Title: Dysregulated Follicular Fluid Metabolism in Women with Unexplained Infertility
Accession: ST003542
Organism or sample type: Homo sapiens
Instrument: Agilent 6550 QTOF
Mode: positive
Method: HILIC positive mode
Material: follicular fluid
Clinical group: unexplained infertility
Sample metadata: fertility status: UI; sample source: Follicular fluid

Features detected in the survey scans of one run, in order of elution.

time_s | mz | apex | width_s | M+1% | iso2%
479 | 420.260 | 2.0e3 | 36 | - | -
479 | 367.236 | 2.0e3 | 59 | - | -
482 | 468.134 | 2.6e3 | 191 | - | -
482 | 273.104 | 2.4e3 | 24 | - | -
487 | 377.001 | 3.2e3 | 300 | - | -
487 | 393.116 | 2.9e3 | 288 | - | -
487 | 657.117 | 2.6e3 | 391 | - | -
487 | 367.138 | 2.2e3 | 151 | - | -
487 | 379.102 | 2.0e3 | 48 | - | -
490 | 355.281 | 3.1e3 | 163 | - | -
490 | 552.347 | 2.0e3 | 90 | - | -
494 | 291.129 | 5.2e3 | 47 | - | -
494 | 264.101 | 3.1e3 | 59 | - | -
494 | 218.211 | 3.0e3 | 223 | - | -
494 | 172.106 | 3.0e3 | 578 | - | -
499 | 531.403 | 6.4e3 | 207 | - | -
499 | 272.256 | 2.8e3 | 330 | - | -
499 | 258.276 | 2.6e3 | 248 | - | -
499 | 548.317 | 2.1e3 | 63 | - | -
499 | 364.152 | 2.0e3 | 51 | - | -
502 | 419.312 | 3.7e3 | 240 | - | -
502 | 522.270 | 2.6e3 | 44 | - | -
502 | 536.305 | 2.4e3 | 268 | - | -
502 | 567.318 | 2.1e3 | 34 | - | -
502 | 333.022 | 1.9e3 | 47 | - | -
502 | 402.166 | 1.8e3 | 48 | - | -
506 | 339.162 | 3.3e3 | 63 | - | -
506 | 330.334 | 2.3e3 | 190 | - | -
506 | 399.210 | 2.0e3 | 62 | - | -
511 | 495.288 | 5.8e3 | 75 | - | -
511 | 371.217 | 2.0e3 | 34 | - | -
514 | 481.247 | 2.7e3 | 78 | - | -
518 | 201.100 | 5.5e3 | 292 | - | -
518 | 267.112 | 3.2e3 | 36 | - | -
518 | 516.418 | 3.1e3 | 186 | - | -
518 | 267.133 | 2.9e3 | 36 | - | -
518 | 412.224 | 2.7e3 | 83 | - | -
523 | 318.100 | 2.3e3 | 117 | - | -
526 | 526.303 | 2.0e3 | 32 | - | -
530 | 502.225 | 2.0e3 | 46 | - | -
530 | 482.125 | 1.8e3 | 32 | - | -
542 | 495.262 | 4.2e3 | 46 | - | -
542 | 496.274 | 3.0e3 | 19 | - | -
542 | 333.177 | 2.4e3 | 246 | - | -
542 | 468.957 | 1.9e3 | 27 | - | -
545 | 433.238 | 2.9e3 | 148 | - | -
545 | 229.098 | 2.2e3 | 77 | - | -
545 | 188.137 | 2.1e3 | 45 | - | -
545 | 169.095 | 1.8e3 | 27 | - | -
550 | 545.276 | 1.8e3 | 24 | - | -
553 | 347.134 | 3.8e3 | 43 | - | -
560 | 412.223 | 2.5e3 | 26 | - | -
560 | 526.313 | 2.0e3 | 35 | - | -
560 | 241.163 | 1.9e3 | 57 | - | -
565 | 391.281 | 5.1e3 | 299 | - | -
565 | 520.317 | 2.5e3 | 66 | - | -
565 | 264.085 | 2.3e3 | 43 | - | -
569 | 324.159 | 4.3e3 | 655 | - | -
569 | 395.196 | 2.9e3 | 50 | - | -
569 | 337.208 | 2.2e3 | 27 | - | -
569 | 486.287 | 2.2e3 | 202 | - | -
572 | 265.001 | 3.3e3 | 182 | - | -
572 | 278.107 | 2.2e3 | 35 | - | -
576 | 495.283 | 5.9e3 | 20 | - | -
576 | 223.975 | 3.4e3 | 167 | - | -
576 | 158.062 | 2.4e3 | 46 | - | -
576 | 379.102 | 2.3e3 | 80 | - | -
576 | 533.307 | 2.2e3 | 111 | - | -
576 | 168.111 | 2.2e3 | 116 | - | -
576 | 226.178 | 2.0e3 | 58 | - | -
580 | 363.095 | 2.4e3 | 155 | - | -
580 | 467.293 | 2.1e3 | 70 | - | -
580 | 538.330 | 2.1e3 | 28 | - | -
580 | 439.266 | 1.8e3 | 23 | - | -
584 | 497.244 | 2.1e3 | 152 | - | -
588 | 275.275 | 3.5e3 | 287 | - | -
588 | 268.169 | 3.1e3 | 379 | - | -
588 | 615.154 | 1.8e3 | 50 | - | -
592 | 635.135 | 6.1e3 | 637 | - | -
592 | 378.165 | 2.4e3 | 246 | - | -
592 | 132.101 | 2.1e3 | 32 | - | -
592 | 375.258 | 2.1e3 | 58 | - | -
592 | 254.075 | 2.0e3 | 97 | - | -
595 | 296.126 | 3.4e3 | 189 | - | -
595 | 267.123 | 2.9e3 | 49 | - | -
600 | 364.152 | 2.3e3 | 145 | - | -
600 | 358.142 | 2.0e3 | 69 | - | -
604 | 341.137 | 2.2e3 | 97 | - | -
604 | 331.138 | 2.1e3 | 28 | - | -
604 | 269.158 | 1.9e3 | 30 | - | -
607 | 567.317 | 1.9e3 | 76 | - | -
611 | 495.290 | 5.0e3 | 23 | - | -
611 | 245.157 | 2.2e3 | 31 | - | -
611 | 609.337 | 1.8e3 | 20 | - | -
615 | 526.313 | 2.2e3 | 35 | - | -
615 | 337.212 | 2.2e3 | 55 | - | -
615 | 241.163 | 1.7e3 | 58 | - | -
618 | 115.051 | 2.7e3 | 214 | - | -
623 | 450.269 | 2.2e3 | 92 | - | -
623 | 293.185 | 2.0e3 | 31 | - | -
627 | 349.000 | 5.3e3 | 463 | - | -
630 | 135.046 | 4.3e3 | 104 | - | -
630 | 264.084 | 2.2e3 | 39 | - | -
635 | 550.336 | 2.1e3 | 27 | - | -
639 | 367.137 | 2.2e3 | 107 | - | -
639 | 448.221 | 2.0e3 | 98 | - | -
642 | 318.101 | 2.0e3 | 84 | - | -
650 | 370.983 | 3.7e3 | 509 | - | -
650 | 418.076 | 2.2e3 | 88 | - | -
650 | 132.101 | 2.1e3 | 112 | - | -
653 | 408.226 | 2.4e3 | 58 | - | -
653 | 331.141 | 2.0e3 | 72 | - | -
653 | 550.325 | 2.0e3 | 58 | - | -
661 | 132.971 | 3.3e3 | 341 | - | -
661 | 264.103 | 3.1e3 | 38 | - | -
661 | 651.103 | 2.5e3 | 238 | - | -
661 | 419.083 | 2.5e3 | 296 | - | -
664 | 308.088 | 2.6e3 | 325 | - | -
664 | 232.074 | 1.7e3 | 38 | - | -
664 | 475.181 | 1.6e3 | 41 | - | -
669 | 409.243 | 4.1e3 | 49 | - | -
669 | 562.331 | 2.3e3 | 159 | - | -
669 | 239.111 | 2.3e3 | 61 | - | -
669 | 538.330 | 2.1e3 | 38 | - | -
669 | 526.330 | 1.9e3 | 38 | - | -
669 | 608.377 | 1.7e3 | 25 | - | -
672 | 495.290 | 5.5e3 | 50 | - | -
672 | 413.250 | 2.6e3 | 149 | - | -
672 | 340.154 | 2.3e3 | 179 | - | -
672 | 567.316 | 1.9e3 | 42 | - | -
672 | 609.338 | 1.8e3 | 38 | - | -
675 | 339.197 | 3.8e3 | 79 | - | -
675 | 154.132 | 3.3e3 | 569 | - | -
675 | 549.267 | 2.2e3 | 48 | - | -
675 | 479.295 | 2.1e3 | 81 | - | -
675 | 269.113 | 1.9e3 | 45 | - | -
680 | 495.282 | 5.6e3 | 45 | - | -
684 | 412.223 | 2.7e3 | 30 | - | -
684 | 194.972 | 2.6e3 | 221 | - | -
684 | 418.173 | 1.8e3 | 42 | - | -
684 | 125.070 | 1.7e3 | 67 | - | -
687 | 128.070 | 2.4e3 | 250 | - | -
687 | 420.260 | 2.0e3 | 90 | - | -
687 | 257.159 | 1.9e3 | 107 | - | -
687 | 244.224 | 1.7e3 | 29 | - | -
687 | 470.092 | 1.6e3 | 56 | - | -
691 | 468.957 | 2.7e3 | 420 | - | -
691 | 636.138 | 1.7e3 | 26 | - | -
695 | 256.121 | 4.6e3 | 641 | - | -
695 | 264.099 | 2.8e3 | 45 | - | -
695 | 387.168 | 1.7e3 | 42 | - | -
698 | 282.152 | 2.6e3 | 536 | - | -
698 | 349.080 | 2.4e3 | 401 | - | -
698 | 493.247 | 2.3e3 | 27 | - | -
698 | 456.244 | 1.9e3 | 70 | - | -
698 | 238.126 | 1.9e3 | 30 | - | -
698 | 679.375 | 1.8e3 | 22 | - | -
706 | 327.207 | 1.6e3 | 22 | - | -
709 | 495.290 | 5.8e3 | 47 | - | -
709 | 141.100 | 2.1e3 | 60 | - | -
714 | 323.174 | 4.2e3 | 379 | - | -
717 | 270.099 | 5.8e3 | 607 | - | -
717 | 497.244 | 2.2e3 | 83 | - | -
717 | 138.054 | 2.1e3 | 49 | - | -
720 | 114.090 | 4.1e3 | 119 | - | -
720 | 253.161 | 3.1e3 | 148 | - | -
720 | 328.169 | 2.2e3 | 199 | - | -
720 | 331.145 | 2.2e3 | 129 | - | -
720 | 175.116 | 1.8e3 | 115 | - | -
725 | 206.137 | 1.9e3 | 55 | - | -
725 | 538.329 | 1.8e3 | 33 | - | -
729 | 520.326 | 2.7e3 | 319 | - | -
729 | 412.223 | 2.4e3 | 25 | - | -
729 | 379.102 | 1.8e3 | 40 | - | -
732 | 389.148 | 2.1e3 | 37 | - | -
732 | 378.211 | 1.9e3 | 82 | - | -
732 | 240.180 | 1.9e3 | 15 | - | -
732 | 371.217 | 1.9e3 | 29 | - | -
736 | 614.157 | 4.6e3 | 512 | 51 | -
736 | 549.298 | 2.6e3 | 159 | - | -
736 | 264.085 | 2.2e3 | 40 | - | -
736 | 269.113 | 1.8e3 | 22 | - | -
740 | 184.067 | 2.7e3 | 72 | - | -
740 | 497.249 | 2.1e3 | 33 | - | -
740 | 245.156 | 1.8e3 | 25 | - | -
743 | 339.163 | 3.7e3 | 22 | - | -
747 | 307.082 | 3.3e3 | 231 | - | -
747 | 114.054 | 3.2e3 | 574 | - | -
747 | 146.080 | 2.8e3 | 22 | - | -
747 | 176.100 | 2.5e3 | 158 | - | -
747 | 175.078 | 1.9e3 | 33 | - | -
758 | 152.055 | 4.8e3 | 591 | - | -
758 | 340.154 | 2.6e3 | 200 | - | -
758 | 269.157 | 1.9e3 | 26 | - | -
758 | 255.102 | 1.7e3 | 52 | - | -
764 | 450.268 | 2.2e3 | 26 | - | -
764 | 156.960 | 2.2e3 | 66 | - | -
764 | 456.248 | 2.0e3 | 39 | - | -
768 | 332.126 | 2.0e3 | 105 | - | -
768 | 461.246 | 1.9e3 | 39 | - | -
768 | 138.054 | 1.9e3 | 33 | - | -
772 | 145.030 | 3.8e3 | 333 | - | -
772 | 190.106 | 2.4e3 | 58 | - | -
772 | 348.068 | 2.0e3 | 140 | - | -
772 | 595.326 | 1.9e3 | 29 | - | -
772 | 302.185 | 1.9e3 | 41 | - | -
775 | 132.101 | 2.2e3 | 68 | - | -
775 | 148.045 | 1.8e3 | 68 | - | -
775 | 293.185 | 1.7e3 | 22 | - | -
779 | 123.009 | 2.2e3 | 98 | - | -
783 | 248.107 | 1.9e3 | 87 | - | -
783 | 253.030 | 1.8e3 | 99 | - | -
786 | 444.245 | 2.5e3 | 413 | - | -
786 | 193.051 | 2.2e3 | 178 | - | -
786 | 238.126 | 2.0e3 | 37 | - | -
786 | 552.285 | 1.9e3 | 50 | - | -
786 | 420.228 | 1.9e3 | 30 | - | -
786 | 371.215 | 1.8e3 | 43 | - | -
790 | 339.185 | 3.9e3 | 104 | - | -
790 | 189.122 | 3.5e3 | 485 | - | -
790 | 220.080 | 3.2e3 | 509 | - | -
790 | 509.275 | 2.5e3 | 101 | - | -
790 | 567.315 | 2.2e3 | 162 | - | -
790 | 128.070 | 2.0e3 | 104 | - | -
790 | 479.295 | 1.9e3 | 44 | - | -
794 | 252.034 | 2.1e3 | 117 | - | -
797 | 533.306 | 2.1e3 | 168 | - | -
797 | 156.960 | 1.9e3 | 18 | - | -
797 | 479.232 | 1.7e3 | 37 | - | -
797 | 538.329 | 1.7e3 | 33 | - | -
801 | 405.175 | 1.7e3 | 29 | - | -
805 | 229.163 | 2.0e3 | 43 | - | -
805 | 448.220 | 1.9e3 | 51 | - | -
805 | 418.174 | 1.8e3 | 108 | - | -
808 | 132.016 | 3.2e3 | 322 | - | -
808 | 194.083 | 2.2e3 | 362 | - | -
808 | 536.303 | 2.1e3 | 39 | - | -
808 | 218.210 | 1.9e3 | 130 | - | -
808 | 232.074 | 1.9e3 | 19 | - | -
812 | 200.072 | 2.9e3 | 333 | - | -
812 | 353.223 | 2.0e3 | 62 | - | -
812 | 269.113 | 1.9e3 | 58 | - | -
812 | 121.011 | 1.9e3 | 57 | - | -
812 | 562.329 | 1.8e3 | 47 | - | -
812 | 463.101 | 1.7e3 | 28 | - | -
816 | 281.029 | 3.5e3 | 593 | - | -
816 | 442.252 | 2.7e3 | 419 | - | -
816 | 653.362 | 2.4e3 | 357 | - | -
816 | 238.062 | 2.4e3 | 415 | - | -
816 | 427.208 | 2.2e3 | 388 | - | -
816 | 294.150 | 2.0e3 | 182 | - | -
816 | 248.110 | 1.6e3 | 21 | - | -
819 | 179.070 | 2.8e3 | 189 | - | -
819 | 415.162 | 1.9e3 | 28 | - | -
819 | 202.178 | 1.8e3 | 32 | - | -
822 | 389.183 | 2.0e3 | 90 | - | -
822 | 118.031 | 1.7e3 | 53 | - | -
826 | 495.289 | 5.7e3 | 89 | - | -
826 | 412.223 | 3.0e3 | 43 | - | -
826 | 158.061 | 2.5e3 | 361 | - | -
826 | 378.165 | 2.4e3 | 201 | - | -
826 | 331.144 | 2.3e3 | 107 | - | -
826 | 536.316 | 2.1e3 | 180 | - | -
829 | 433.238 | 3.1e3 | 89 | - | -
829 | 536.282 | 1.9e3 | 64 | - | -
833 | 138.026 | 6.9e3 | 371 | - | -
833 | 296.127 | 4.7e3 | 427 | - | -
833 | 420.228 | 2.2e3 | 61 | - | -
833 | 372.156 | 2.2e3 | 42 | - | -
833 | 667.374 | 2.0e3 | 46 | - | -
837 | 480.278 | 3.3e3 | 71 | - | -
837 | 483.260 | 2.6e3 | 28 | - | -
837 | 379.103 | 2.0e3 | 68 | - | -
837 | 488.248 | 1.8e3 | 32 | - | -
840 | 540.290 | 3.1e3 | 578 | - | -
840 | 154.048 | 2.6e3 | 180 | - | -
840 | 193.069 | 2.2e3 | 133 | - | -
840 | 470.092 | 2.1e3 | 25 | - | -
840 | 378.212 | 2.0e3 | 120 | - | -
844 | 217.088 | 4.4e3 | 378 | - | -
844 | 146.087 | 3.4e3 | 85 | - | -
844 | 111.079 | 2.2e3 | 32 | - | -
844 | 373.186 | 2.1e3 | 74 | - | -
844 | 371.214 | 1.9e3 | 32 | - | -
847 | 217.048 | 6.7e3 | 529 | - | -
847 | 192.074 | 5.9e3 | 470 | - | -
847 | 495.262 | 4.7e3 | 89 | - | -
847 | 313.142 | 2.9e3 | 548 | - | -
847 | 393.117 | 2.2e3 | 106 | - | -
847 | 175.116 | 2.0e3 | 45 | - | -
847 | 261.089 | 1.8e3 | 115 | - | -
847 | 552.346 | 1.7e3 | 17 | - | -
850 | 449.250 | 2.6e3 | 113 | - | -
854 | 409.243 | 4.5e3 | 49 | - | -
854 | 353.223 | 1.8e3 | 21 | - | -
854 | 609.339 | 1.8e3 | 24 | - | -
858 | 114.090 | 4.1e3 | 93 | - | -
858 | 389.147 | 2.0e3 | 49 | - | -
861 | 219.085 | 3.8e3 | 647 | - | -
861 | 362.212 | 2.1e3 | 67 | - | -
865 | 347.139 | 5.7e3 | 512 | - | -
865 | 156.960 | 2.2e3 | 156 | - | -
868 | 138.054 | 2.0e3 | 71 | - | -
871 | 115.019 | 6.3e3 | 325 | - | -
871 | 102.054 | 3.0e3 | 396 | - | -
871 | 146.080 | 3.0e3 | 39 | - | -
871 | 509.273 | 2.7e3 | 32 | - | -
871 | 252.034 | 2.0e3 | 67 | - | -
875 | 304.080 | 3.9e3 | 637 | - | -
875 | 293.115 | 3.4e3 | 624 | - | -
875 | 267.125 | 3.3e3 | 92 | - | -
875 | 433.239 | 2.5e3 | 32 | - | -
879 | 495.282 | 6.3e3 | 32 | - | -
879 | 319.130 | 4.9e3 | 659 | - | -
879 | 148.057 | 4.6e3 | 18 | - | -
879 | 146.089 | 4.1e3 | 161 | - | -
879 | 434.210 | 2.6e3 | 655 | - | -
882 | 132.101 | 2.0e3 | 56 | - | -
882 | 526.330 | 1.9e3 | 39 | - | -
886 | 309.095 | 6.4e3 | 652 | - | -
886 | 508.240 | 3.8e3 | 629 | - | -
886 | 448.220 | 2.2e3 | 60 | - | -
890 | 129.035 | 4.0e3 | 322 | - | -
890 | 156.076 | 2.3e3 | 57 | - | -
893 | 264.104 | 3.2e3 | 200 | - | -
893 | 331.141 | 2.2e3 | 60 | - | -
893 | 253.030 | 2.0e3 | 81 | - | -
897 | 111.010 | 4.3e3 | 337 | - | -
897 | 339.185 | 3.7e3 | 32 | - | -
897 | 179.070 | 2.8e3 | 53 | - | -
897 | 328.170 | 2.2e3 | 215 | - | -
897 | 379.102 | 2.2e3 | 35 | - | -
900 | 253.147 | 4.5e3 | 359 | - | -
900 | 219.101 | 3.6e3 | 444 | - | -
900 | 665.361 | 2.4e3 | 346 | - | -
900 | 493.247 | 2.4e3 | 25 | - | -
903 | 176.100 | 2.5e3 | 191 | - | -
903 | 171.046 | 1.7e3 | 28 | - | -
907 | 367.137 | 2.4e3 | 106 | - | -
907 | 593.313 | 2.1e3 | 91 | - | -
907 | 243.143 | 2.0e3 | 15 | - | -
907 | 270.189 | 1.9e3 | 49 | - | -
911 | 114.090 | 4.4e3 | 45 | - | -
911 | 264.085 | 2.7e3 | 142 | - | -
914 | 222.078 | 5.1e3 | 586 | - | -
914 | 240.088 | 3.9e3 | 528 | - | -
914 | 349.211 | 3.3e3 | 628 | - | -
914 | 544.292 | 2.1e3 | 162 | - | -
918 | 238.127 | 2.1e3 | 60 | - | -
918 | 595.325 | 2.1e3 | 87 | - | -
918 | 467.293 | 2.1e3 | 35 | - | -
922 | 438.205 | 3.5e3 | 616 | - | -
922 | 389.183 | 1.8e3 | 64 | - | -
924 | 134.026 | 5.7e3 | 385 | - | -
924 | 290.120 | 3.8e3 | 635 | - | -
924 | 480.279 | 3.1e3 | 67 | - | -
924 | 449.248 | 2.7e3 | 167 | - | -
924 | 439.268 | 2.0e3 | 195 | - | -
928 | 394.203 | 4.6e3 | 655 | - | -
928 | 267.125 | 3.4e3 | 38 | - | -
928 | 477.251 | 2.9e3 | 636 | - | -
928 | 239.112 | 2.7e3 | 293 | - | -
928 | 622.318 | 2.3e3 | 392 | - | -
928 | 353.224 | 2.2e3 | 35 | - | -
928 | 583.325 | 2.0e3 | 91 | - | -
928 | 419.083 | 1.8e3 | 53 | - | -
928 | 261.089 | 1.8e3 | 38 | - | -
932 | 477.190 | 2.6e3 | 408 | - | -
932 | 413.244 | 2.5e3 | 202 | - | -
932 | 436.224 | 2.5e3 | 53 | - | -
932 | 312.163 | 2.3e3 | 353 | - | -
932 | 184.063 | 2.1e3 | 123 | - | -
932 | 432.189 | 2.0e3 | 63 | - | -
932 | 420.229 | 2.0e3 | 84 | - | -
932 | 681.359 | 2.0e3 | 194 | - | -
935 | 522.262 | 3.9e3 | 595 | - | -
935 | 139.023 | 3.7e3 | 316 | - | -
935 | 438.237 | 3.6e3 | 248 | - | -
935 | 357.166 | 3.1e3 | 574 | - | -
935 | 399.209 | 2.6e3 | 88 | - | -
935 | 229.098 | 2.3e3 | 395 | - | -
935 | 284.167 | 2.2e3 | 57 | - | -
935 | 157.143 | 2.1e3 | 46 | - | -
935 | 622.353 | 2.1e3 | 113 | - | -
935 | 202.178 | 2.0e3 | 46 | - | -
939 | 606.324 | 2.9e3 | 441 | - | -
939 | 361.156 | 2.7e3 | 520 | - | -
939 | 552.283 | 2.0e3 | 81 | - | -
939 | 252.034 | 1.9e3 | 88 | - | -
943 | 179.056 | 4.7e3 | 333 | - | -
943 | 265.048 | 2.8e3 | 399 | - | -
943 | 245.094 | 2.5e3 | 388 | - | -
943 | 446.248 | 2.4e3 | 446 | - | -
943 | 475.180 | 2.3e3 | 49 | - | -
943 | 243.143 | 2.3e3 | 56 | - | -
943 | 420.259 | 2.2e3 | 98 | - | -
943 | 115.051 | 2.0e3 | 123 | - | -
946 | 429.118 | 6.8e3 | 610 | - | -
946 | 549.294 | 3.4e3 | 277 | - | -
946 | 491.294 | 3.0e3 | 119 | - | -
